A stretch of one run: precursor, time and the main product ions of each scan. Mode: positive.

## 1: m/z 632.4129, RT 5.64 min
355.2627:100 356.2656:36 373.2717:45 393.2104:18 411.2192:20 429.2327:30 447.2426:24 465.2489:55 623.9084:16 632.4094:44

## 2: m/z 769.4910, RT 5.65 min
245.1525:5 247.1738:6 279.2295:28 280.2317:7 337.2540:5 355.2606:100 356.2650:28 373.2712:90 374.2768:23 391.2851:9

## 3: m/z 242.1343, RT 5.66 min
139.0048:10 145.0108:6 163.0700:7 175.0905:9 177.0891:7 215.1128:6 224.1236:61 233.1009:8 233.1291:68 242.1355:100

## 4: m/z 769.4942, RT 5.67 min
213.1642:7 279.2304:30 337.2499:4 355.2607:100 356.2657:28 357.2653:4 373.2733:96 374.2780:30 375.2819:6 391.2839:11

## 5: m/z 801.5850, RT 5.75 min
355.2627:100 356.2650:19 357.2786:14 373.2737:95 374.2780:32 375.2928:8 391.2826:45 392.2868:10 409.2903:9 413.2657:10

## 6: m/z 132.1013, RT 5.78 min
86.0975:100 87.1003:11 105.0462:5 132.1016:93

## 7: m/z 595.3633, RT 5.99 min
180.1008:100 181.1047:14 188.0692:23 303.1670:46 304.1794:17 305.1867:22 541.3401:32 559.3533:29 593.3773:14 595.3550:41

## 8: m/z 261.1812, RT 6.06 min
149.0069:16 163.0437:10 189.0546:8 220.0536:10 224.0549:9 240.1224:11 241.1314:11 242.0869:12 243.1740:8 261.1815:100

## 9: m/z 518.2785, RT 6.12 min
355.2582:15 395.2230:14 413.2359:44 414.2379:12 431.2488:48 449.2567:37 450.2564:14 467.2663:16 495.2616:100 496.2639:13

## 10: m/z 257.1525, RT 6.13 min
95.0890:39 109.0989:38 184.0942:62 198.1215:32 214.1700:36 216.1273:77 225.1284:52 237.1432:100 239.1938:74 244.1509:39

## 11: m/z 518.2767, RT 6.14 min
371.2599:30 395.2198:27 413.2339:47 414.2362:18 431.2458:58 432.2421:18 449.2568:41 467.2676:57 495.2603:100 496.2733:20

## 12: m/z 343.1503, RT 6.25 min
155.0997:13 169.0896:13 202.1147:16 260.1364:13 274.1584:13 277.2115:17 281.2090:17 293.1018:14 335.6873:14 343.1519:100

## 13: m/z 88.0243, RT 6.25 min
82.9993:100 85.0042:70 86.0110:81

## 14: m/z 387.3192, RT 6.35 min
115.0853:59 147.1189:30 173.1339:21 199.1481:61 309.2533:100 327.2633:33 355.2673:99 369.3036:25 373.2737:72 387.3245:92

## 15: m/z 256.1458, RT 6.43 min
122.0551:17 163.1510:17 164.0855:15 165.0738:15 176.1591:14 224.1255:39 224.7957:14 233.1271:100 236.1361:14 241.1692:15

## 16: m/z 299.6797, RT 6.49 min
145.1001:34 171.1209:23 214.8259:24 224.1250:39 247.1436:77 248.3066:27 256.1507:88 265.1566:100 286.1676:24 289.7555:26

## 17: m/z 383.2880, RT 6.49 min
84.0825:23 102.0903:29 192.0878:31 237.1891:27 319.2564:25 348.2719:22 363.2548:20 365.2604:29 381.2362:35 383.2920:100

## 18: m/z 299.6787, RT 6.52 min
83.0880:41 135.0819:35 171.0753:35 183.1043:33 247.1463:77 256.1486:82 265.1522:100 280.2307:49 284.2927:48 286.1671:68

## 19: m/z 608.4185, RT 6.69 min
357.2782:97 358.2823:32 395.2256:20 413.2342:41 431.2442:48 432.2482:14 449.2541:60 450.2583:13 467.2652:27 608.4197:100

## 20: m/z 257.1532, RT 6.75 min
93.0688:11 171.0838:9 207.1202:11 216.1249:22 225.1322:76 234.1361:100 237.1404:34 243.1384:19 246.1454:66 255.1529:16

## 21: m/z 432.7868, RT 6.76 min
357.2758:100 358.2794:20 403.2694:29 403.7701:22 412.2747:72 412.7746:38 413.2338:52 421.2792:68 421.7813:35 431.2454:69

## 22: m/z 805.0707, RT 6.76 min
357.2781:46 358.2817:10 413.2644:11 415.2806:100 416.2839:26 433.2915:19 449.2557:10 608.4200:31 608.9207:23 609.4232:10

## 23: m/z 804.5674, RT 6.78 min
357.2769:40 358.2814:10 410.3252:7 413.2638:10 415.2803:100 416.2839:23 433.2930:14 449.2572:10 608.4195:30 608.9227:24

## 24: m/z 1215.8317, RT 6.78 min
357.2765:11 431.2482:22 433.1980:39 434.2000:10 449.2582:19 467.2691:11 819.4768:13 823.5390:100 824.5422:51 825.5422:22

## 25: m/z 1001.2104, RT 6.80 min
357.2793:72 358.2825:22 449.2550:14 608.4203:100 608.9230:55 609.4254:24 804.5712:20 805.0730:24 805.5385:13 823.5333:34

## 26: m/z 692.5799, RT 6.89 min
211.2080:3 252.2661:8 266.2536:3 282.2778:100 283.2507:2 283.2820:15 300.2879:69 301.2931:18 302.2953:2 358.2962:3

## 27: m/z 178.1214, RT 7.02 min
98.9787:10 119.0502:15 131.0015:18 149.0051:9 149.0613:7 167.0242:12 169.0298:12 178.1237:100

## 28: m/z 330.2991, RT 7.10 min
163.1511:12 190.0122:9 230.0870:10 241.2688:9 254.8848:9 270.2750:12 283.1344:11 293.1796:9 312.2931:13 330.3026:100

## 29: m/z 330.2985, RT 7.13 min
162.9853:11 255.2279:11 264.2692:13 269.1853:11 292.3309:13 301.1851:15 315.2354:14 319.6602:14 322.6773:12 330.3026:100

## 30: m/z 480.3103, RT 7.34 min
131.0842:21 140.0705:14 149.0938:19 293.2032:14 302.2966:15 325.2773:17 443.3239:14 463.3347:14 477.3083:14 480.3073:100

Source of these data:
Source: Mus musculus
Mass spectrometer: maXis
Preparation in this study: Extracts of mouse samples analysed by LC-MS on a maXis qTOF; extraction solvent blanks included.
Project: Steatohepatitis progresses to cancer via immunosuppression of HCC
